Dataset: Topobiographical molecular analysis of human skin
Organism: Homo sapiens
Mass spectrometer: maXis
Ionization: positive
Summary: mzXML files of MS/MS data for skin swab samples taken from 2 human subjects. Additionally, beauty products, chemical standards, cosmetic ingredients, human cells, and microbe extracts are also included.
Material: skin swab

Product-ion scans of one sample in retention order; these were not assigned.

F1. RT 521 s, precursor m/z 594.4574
strong (>30%): 591.4622 591.9660 592.4645
medium (5-30%): 173.1542 568.9328 571.4205 582.9498 583.4536 590.8813 591.3933
weak (<5%): 115.1126 117.0899 233.1747 569.4301 591.8909

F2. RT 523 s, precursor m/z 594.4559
strong (>30%): 591.4625 591.9642 592.4683
medium (5-30%): 115.1099 173.1511 227.1994 231.1960 310.3164 578.5875 582.9427 583.4539 583.9490 590.8903 591.3895 591.8917
weak (<5%): 233.1733 568.9347 569.9540 571.4136 584.4438 592.9114

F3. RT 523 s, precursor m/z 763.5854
strong (>30%): 117.0900 173.1534 184.0730 231.1960 233.1727 289.2388
medium (5-30%): 115.1125 174.1570 175.1320 291.2175 347.2773 502.8736 523.3875 581.4258 639.4647 715.5385 755.8678 759.9066 761.2169 761.5883 761.6507 761.8970

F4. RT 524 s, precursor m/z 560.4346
strong (>30%): 115.1103 117.0905 173.1526 175.1318 233.1741
medium (5-30%): 116.1153 141.1094 159.1407 174.1551 231.1954 232.1880 234.1767 291.2165 292.2222 349.2562 350.2640 407.2972 425.3104 426.3188 465.3460 483.3527 523.3849

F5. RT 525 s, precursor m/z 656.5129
strong (>30%): 157.1205 173.1517 175.1323 235.1609 250.1968 263.2339 309.2771 311.2956 647.9742 648.4758 653.5014 654.4635
medium (5-30%): 173.1274 319.7428 323.8922 330.2491 488.3210 582.8947 629.1033

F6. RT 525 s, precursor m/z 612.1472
strong (>30%): 115.1117 117.0911 173.1530 175.1319 231.1933 233.1742 269.7177 291.2158 600.9358 608.9443 609.4446 609.9469
medium (5-30%): 115.0759 174.1557 203.1664 243.1763 244.1705 289.2342 298.7382 309.2809 349.2552 385.7989

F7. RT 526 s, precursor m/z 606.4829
strong (>30%): 115.1104 117.0910 173.1518 175.1324 203.1616 233.1736 291.2178 349.2587 597.9546 598.4548 598.9572 600.4329
medium (5-30%): 115.0739 145.1211 231.1960 232.1879 261.1996 262.2065 269.7182 301.2153 327.7614 328.2580

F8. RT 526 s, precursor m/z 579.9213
strong (>30%): 568.9325 577.4456 577.9470 579.9246
medium (5-30%): 115.1117 117.0906 173.1532 175.1310 231.1944 269.7181 298.7407 569.4348 569.9374 571.4098 571.9116
weak (<5%): 174.1567 214.1557 233.1738 272.1984 327.7623 330.2392 572.4121

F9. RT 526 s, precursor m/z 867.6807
strong (>30%): 115.1121 117.0901 173.1539 231.1936 233.1736 786.0533
medium (5-30%): 157.1249 174.1519 175.1290 176.1322 232.2040 369.2571 405.3257 429.2736 596.4825 783.0782 783.5704 785.5488 786.5524 863.6677 864.6887 866.1539

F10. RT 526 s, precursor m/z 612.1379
strong (>30%): 173.1536 175.1311 233.1740 608.9440 609.4471 609.9432
medium (5-30%): 115.1108 117.0909 174.1533 234.1791 241.2003 243.1726 269.7198 272.1935 291.2156 298.7398 327.7609 349.2576 600.4297 600.9299 610.4470 610.6102

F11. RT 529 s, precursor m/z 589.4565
strong (>30%): 115.1123 117.0916 173.1531 231.1954 233.1729
medium (5-30%): 157.1189 159.1400 174.1564 175.1343 176.1335 232.1933 261.2039 291.2171 349.2553 465.3488 466.3485 579.3950 580.4299 580.7559 586.0953 586.7699 587.7489

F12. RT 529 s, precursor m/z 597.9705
strong (>30%): 115.1119 117.0904 173.1532 231.1947 233.1740 269.7181 289.2353 298.7397 327.7625
medium (5-30%): 174.1570 175.1322 214.1555 241.1988 243.1761 270.2204 291.2145 299.2411 301.2178 328.2640 347.2772 356.7788 359.2570

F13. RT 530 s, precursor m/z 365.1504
strong (>30%): 135.1138 151.0996 209.1870 277.1744 296.9169 363.1761 363.3163

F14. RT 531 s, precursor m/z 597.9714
strong (>30%): 115.1113 173.1537 231.1949 269.7190
medium (5-30%): 117.0905 175.1324 214.1543 233.1745 241.1989 243.1759 270.2207 272.1966 289.2366 291.2159 298.7403 299.2409 301.2169 327.7619 328.2612 347.2777 356.7832 405.3214

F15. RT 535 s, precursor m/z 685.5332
strong (>30%): 157.1201 173.1483 231.1933 611.4261 611.9230 675.8491 677.4983 681.8527 682.5474 682.6442 682.8358 682.9701 683.1705 683.5070
medium (5-30%): 117.0902 285.0143 341.0140 407.3082 429.0905 676.5014 676.9963 678.1685

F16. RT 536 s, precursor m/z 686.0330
strong (>30%): 157.1200 173.1503 359.0272 429.0946 429.2834 611.4234 612.4351 677.0008 677.4922 682.8389 683.1740 683.5069 684.1893
medium (5-30%): 225.0427 234.1802 267.0020 299.0577 309.2847 613.4347 640.3987 678.0042 684.4951

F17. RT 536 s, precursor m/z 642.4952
strong (>30%): 611.4279 611.9227 638.7991 640.4427 642.4896
medium (5-30%): 115.1106 117.0902 173.1530 233.1733 269.7146 309.2788 400.2966 612.4299 636.8162 637.1501 637.4852 638.1518 638.4737 638.9707 639.1309 639.4628 640.9437

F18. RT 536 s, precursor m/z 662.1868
strong (>30%): 117.0899 173.1507 495.2615 656.1649 656.5017 658.1686 658.4788
medium (5-30%): 109.1060 115.1115 175.1329 233.1756 269.2439 309.2808 311.2987 551.3187 600.3869 656.8361 657.1657 657.4916 657.8114 658.4088 659.8082

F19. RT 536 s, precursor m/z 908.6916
strong (>30%): 115.0759 115.1120 117.0897 173.1542 175.1333 231.1936 233.1716
medium (5-30%): 145.1236 159.1393 174.1535 176.1303 203.1624 232.1938 234.1756 243.2085 349.2566 355.8556 523.3842 593.5425 603.5446 611.4301 824.3725

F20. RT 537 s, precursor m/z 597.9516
strong (>30%): 115.1119 173.1523 231.1946 269.7196 597.9562
medium (5-30%): 117.0900 174.1579 175.1316 214.1548 233.1727 243.1744 270.2205 272.1952 289.2362 298.7393 299.2452 301.2173 301.7184 309.2253 327.7613 347.2784 356.7827

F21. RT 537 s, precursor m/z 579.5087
strong (>30%): 101.0973 115.1091 117.0923 121.1044 173.1544 174.1494 175.1309 176.1384 177.1504 185.1345 189.1543 214.1505 231.1983 233.1734 241.2109 269.7184 272.1989 273.1857 332.2357 365.1339 389.2834 465.3417

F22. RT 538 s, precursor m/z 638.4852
strong (>30%): 635.4895 635.9900 636.4933
medium (5-30%): 115.1106 117.0900 173.1534 175.1299 233.1748 269.7215 301.2184 327.7585 617.8004 626.9746 627.4806 629.4552 629.9623 635.7935 636.8126
weak (<5%): 231.1944 291.2147 627.9803 628.4800

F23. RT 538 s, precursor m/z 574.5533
strong (>30%): 227.1992 255.2305 283.2624
medium (5-30%): 117.0885 160.1187 231.2013 233.1742 241.2150 256.2345 257.2343 265.9473 269.2448 284.2639 289.2382 309.2871 429.2509 463.3581 557.5159 558.5226 559.5159 574.5452
weak (<5%): 243.9439

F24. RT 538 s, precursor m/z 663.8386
strong (>30%): 117.0887 231.1982 233.1743 656.1603 656.4912 656.8298 657.1630 661.5764 661.8378 662.1697
medium (5-30%): 116.1153 173.1546 175.1345 232.1848 298.7373 467.3067 495.2612 552.3300 658.1536 658.8202 660.4792 660.6149

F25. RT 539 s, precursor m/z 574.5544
strong (>30%): 255.2292 283.2621
medium (5-30%): 173.1535 175.1355 227.1984 241.2166 256.2318 269.2462 284.2658 285.2700 557.5159 558.5181

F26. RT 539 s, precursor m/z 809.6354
strong (>30%): 115.1103 117.0902 173.1513 175.1338 231.1953 233.1725 438.3564 447.2842 806.5695 807.4493 807.7054 808.0988
medium (5-30%): 215.1485 234.1792 366.7729 369.2520 502.0465 592.8110 644.5022 715.5296 793.5406 807.8702

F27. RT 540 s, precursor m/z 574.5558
strong (>30%): 227.1980 283.2623
medium (5-30%): 173.1569 228.2082 255.2316 256.2336 269.2511 284.2663 285.2654 557.5113 558.5201
weak (<5%): 199.1651 241.2137 270.2488

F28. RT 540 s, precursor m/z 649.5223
strong (>30%): 115.1102 173.1519 185.1344 231.1955 337.1022 626.9955 628.7731 645.7945 645.9531 646.1309 646.4606 646.5934 646.7996 647.4538 647.7818
medium (5-30%): 108.0866 250.2540 253.2115 634.6423 640.4659 640.9880 646.9574

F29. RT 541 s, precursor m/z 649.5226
strong (>30%): 117.0895 173.1546 640.9880 645.9502 646.1279 646.4520 646.9565 647.4420
medium (5-30%): 115.1113 231.1955 233.1727 503.2943 626.9797 628.4325 634.6109 637.4407 638.9274 641.4913 646.9043 647.6102 647.7834 647.9389

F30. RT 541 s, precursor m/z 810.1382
strong (>30%): 115.1124 117.0905 173.1533 175.1327 231.1940
medium (5-30%): 166.1286 173.1313 174.1550 233.1726 249.2020 291.2169 298.7420 311.2198 367.2717 389.2566 485.3422 641.4381 795.5334 801.1015 801.5859 802.1132 807.6133

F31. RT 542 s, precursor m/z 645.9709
strong (>30%): 173.1530 636.8227 638.8031 642.4861 642.8284 643.1602 644.1415
medium (5-30%): 115.1117 117.0894 175.1318 231.1958 232.1988 253.2138 289.2451 291.2123 298.7391 309.2783 414.8210 637.1468 638.4695 640.9904 641.9511

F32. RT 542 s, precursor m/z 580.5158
strong (>30%): 173.1519 174.1516 243.1731 269.7181 328.3188
medium (5-30%): 115.0791 117.0861 137.1015 166.0876 189.1404 214.1561 231.1960 243.2020 265.2148 272.1888 289.2350 300.3145 328.2575 371.2640 447.3134 521.3977 569.9409

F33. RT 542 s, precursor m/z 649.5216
strong (>30%): 173.1511 641.4890 645.9537 646.4547 646.9548 647.4543
medium (5-30%): 99.0792 101.0952 117.0898 175.1311 231.1943 251.1593 289.2346 356.7784 628.0836 628.4722 636.4445 637.4370 638.4390 640.9900 646.1228 647.9318

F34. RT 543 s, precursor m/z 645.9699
strong (>30%): 115.1112 117.0905 173.1535 233.1720 281.2461 309.2791 637.4376 638.8003 639.1372 640.9943 641.5020 641.9488 642.4530 642.4888 642.8237 642.9517 643.1606 643.4896 644.1393
medium (5-30%): 174.1581 636.8182 637.1471

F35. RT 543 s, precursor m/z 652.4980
strong (>30%): 649.5044 650.0067 650.5088
medium (5-30%): 117.0903 173.1521 641.4947 648.9286 649.4359 649.9406

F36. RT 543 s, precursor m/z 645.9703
strong (>30%): 115.1109 173.1523 175.1319 281.2473 637.4424 637.4755 638.4371 640.9924 641.4917 641.9480 642.4525 642.8268 642.9532 643.1589 644.1403
medium (5-30%): 251.1571 269.7191 347.2758 636.8085 637.9429 639.4758 643.4410

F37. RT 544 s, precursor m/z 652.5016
strong (>30%): 649.5062 650.0071 650.5090
medium (5-30%): 115.1123 173.1538 627.9775 640.9865 641.4900 641.9928 648.9300 649.4270
weak (<5%): 626.9771 627.4707

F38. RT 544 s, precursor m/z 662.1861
strong (>30%): 117.0896 173.1549 174.1629 175.1332 233.1720 272.1938 299.2387 347.2836 443.8459 627.4769 656.1613 656.4941 656.8275 657.1698 657.8243 658.4856 658.6012 658.8286 659.4658 659.5887 659.9730 660.4678

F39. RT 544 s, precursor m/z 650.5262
strong (>30%): 115.1116 173.1533 231.1960 648.4315 648.9372
medium (5-30%): 99.0825 117.0913 174.1583 175.1339 233.1731 234.1787 243.1750 289.2368 290.2414 291.2157 347.2772 405.3196 626.9813 640.9958 646.9288 647.4562 647.9332

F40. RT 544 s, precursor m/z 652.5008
strong (>30%): 649.5051 650.0068 650.5090
medium (5-30%): 173.1541 641.4941 648.9344 649.4338 649.9396
weak (<5%): 640.9939

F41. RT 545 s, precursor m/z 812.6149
strong (>30%): 809.6140 810.1176 810.6191
medium (5-30%): 115.1098 173.1530 175.1306 231.1948 233.1741
weak (<5%): 640.4425

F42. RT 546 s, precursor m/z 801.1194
strong (>30%): 115.1117 173.1526 231.1943 272.1923 298.7381 302.2229 385.8100 563.3743 640.4367 640.9467 641.4451 798.5837
medium (5-30%): 233.1793 291.2170 301.2145 328.2601 357.2796 414.8187 447.2906 525.3597 797.9261 798.2641

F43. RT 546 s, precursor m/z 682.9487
strong (>30%): 173.1532 640.4451 640.9451 641.4471 681.1846
medium (5-30%): 117.0915 175.1307 327.7695 495.2592 551.3188 622.4390 641.9523 642.4457 648.4230 655.9119 657.9362 658.4115 675.8376 676.4964 677.1584 680.5081 680.9641

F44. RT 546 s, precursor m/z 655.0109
strong (>30%): 651.9824 652.4825 652.9855
medium (5-30%): 115.1117 117.0932 173.1536 233.1752 269.7231 281.2505 309.2769 627.4728 628.0040 653.4840
weak (<5%): 214.1575 231.1971 299.2407 395.3001 651.5126

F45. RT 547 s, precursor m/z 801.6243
strong (>30%): 115.1117 117.0898 173.1531 231.1940 232.2015 640.4451 798.2690 798.5956 798.9310 799.5741 799.9152
medium (5-30%): 115.0774 214.1592 215.1466 233.1777 289.2374 292.2164 347.2801 385.7996 447.2975 467.3165 483.3539

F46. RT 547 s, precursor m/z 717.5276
strong (>30%): 640.4457 640.9509 714.5364 715.0314 715.5377 717.5177
medium (5-30%): 117.0951 157.1222 173.1523 269.2431 281.2402 293.2014 488.3452 547.4906 641.4647 641.9376 675.4056 706.0295 706.5092 706.9034 714.4670 715.1854

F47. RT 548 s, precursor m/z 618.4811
strong (>30%): 115.1114 117.0908 173.1532 231.1951 233.1736
medium (5-30%): 115.0750 159.1364 175.1329 234.1795 241.1978 243.1760 269.7178 270.2195 289.2373 291.2159 298.7389 327.7607 347.2780 349.2574 356.7809 407.2996 465.3399

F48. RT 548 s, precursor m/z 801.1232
strong (>30%): 173.1524 798.2545 799.5891
medium (5-30%): 115.0755 115.1123 117.0907 157.1265 175.1346 231.1956 233.1765 249.2040 289.2410 298.7391 299.2431 328.2632 347.2795 415.3186 505.3439 641.4586 797.6309 798.6079 798.9298

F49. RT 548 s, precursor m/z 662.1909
strong (>30%): 115.0762 115.1118 117.0891 173.1525 175.1333 233.1756 298.7403 656.1627 656.4966 656.8307 657.1621 657.8197 658.1516 658.4839
medium (5-30%): 214.1528 309.2787 327.7601 379.2985 658.8149 659.6043 660.4636 660.6000

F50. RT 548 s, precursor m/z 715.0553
strong (>30%): 117.0895 157.1222 173.1490 233.1725 267.0930 273.2069 281.2457 573.5030 626.9861 628.1017 640.4430 640.9443 641.4464 706.0157 706.5141 711.5311 712.4124 712.5038 712.6260 713.4575
medium (5-30%): 206.1387 261.1447

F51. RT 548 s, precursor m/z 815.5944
strong (>30%): 812.0941 812.5964 813.0959
medium (5-30%): 173.1533 811.6198 813.5978 814.0939
weak (<5%): 115.1111

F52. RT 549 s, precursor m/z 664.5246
strong (>30%): 173.1521 656.1680 656.4930 661.8360 662.1713 662.5074 662.8409
medium (5-30%): 115.1128 117.0893 175.1323 231.1926 233.1727 269.7183 330.2325 655.9973 656.8353 657.1658 657.8119 658.1437 658.4789 661.5714 662.2408

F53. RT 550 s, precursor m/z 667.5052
strong (>30%): 173.1535 664.1612 664.5095 665.0100 665.5088
medium (5-30%): 115.1104 117.0902 214.1541 243.1746 272.1963 301.2148 655.9958 656.4944 657.0043 658.1512 658.4727 663.4886 663.5554 663.8205 664.8245 665.1420 665.8063

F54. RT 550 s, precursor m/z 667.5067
strong (>30%): 664.5087 665.0118 665.5110
medium (5-30%): 115.1110 117.0912 173.1523 231.1945 233.1730 656.0033 656.5045 657.0006 658.4769 663.4902 663.8224 664.1572 665.1431 665.8081
weak (<5%): 116.1160 327.7637 347.2819 621.4218 657.4991

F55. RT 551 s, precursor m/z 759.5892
strong (>30%): 115.0742 117.0900 157.1211 175.1310 184.0715 233.1751 331.2102 367.2637 389.2513 447.2938 487.3214 505.3286 563.3782 621.4241 679.4602 680.4622 737.5015 753.8948 754.2338 754.8990 755.5469 756.5320

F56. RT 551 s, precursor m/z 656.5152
strong (>30%): 115.1104 117.0890 173.1535 175.1324 231.1949 233.1762 269.7178 289.2368 298.7414 309.2778 310.2816
medium (5-30%): 214.1539 243.1768 270.2209 272.2022 281.2496 291.2143 327.7601 356.7840 388.7802 573.5175 654.5021

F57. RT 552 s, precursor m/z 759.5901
strong (>30%): 108.0846 117.0900 157.1222 166.1255 175.1306 184.0741 291.2153 389.2486 447.2901 505.3313 563.3699 621.4188 679.4514 680.4694 737.5024 754.2242
medium (5-30%): 115.0745 233.1776 331.2106 755.5588 756.2126 756.5418

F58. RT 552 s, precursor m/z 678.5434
strong (>30%): 117.0914 173.1542 231.1969 233.1758 283.2617 298.7386 495.2646 496.2668 551.3265 607.3893 608.4030 663.4539 664.4551 674.9753 675.4849 675.8378 675.9750 676.1805 676.4807 676.5165 676.6237 676.6658

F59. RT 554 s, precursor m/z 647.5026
strong (>30%): 115.1121 173.1538 231.1946 233.1744 644.1401 644.4752 644.8113
medium (5-30%): 117.0904 175.1334 232.1963 262.1963 289.2336 291.2150 349.2545 465.3435 638.4718 638.7949 639.1288 639.4733 645.1415 645.7978 645.9510

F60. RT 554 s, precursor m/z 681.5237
strong (>30%): 678.5270 679.0290 679.5300
medium (5-30%): 115.1109 117.0893 173.1522 175.1332 231.1905 365.1390 495.2661 551.3288 552.3280 608.3918 656.5032 663.4561 670.5091 675.5065 675.8456 676.1793 677.4973 677.9534 678.4537
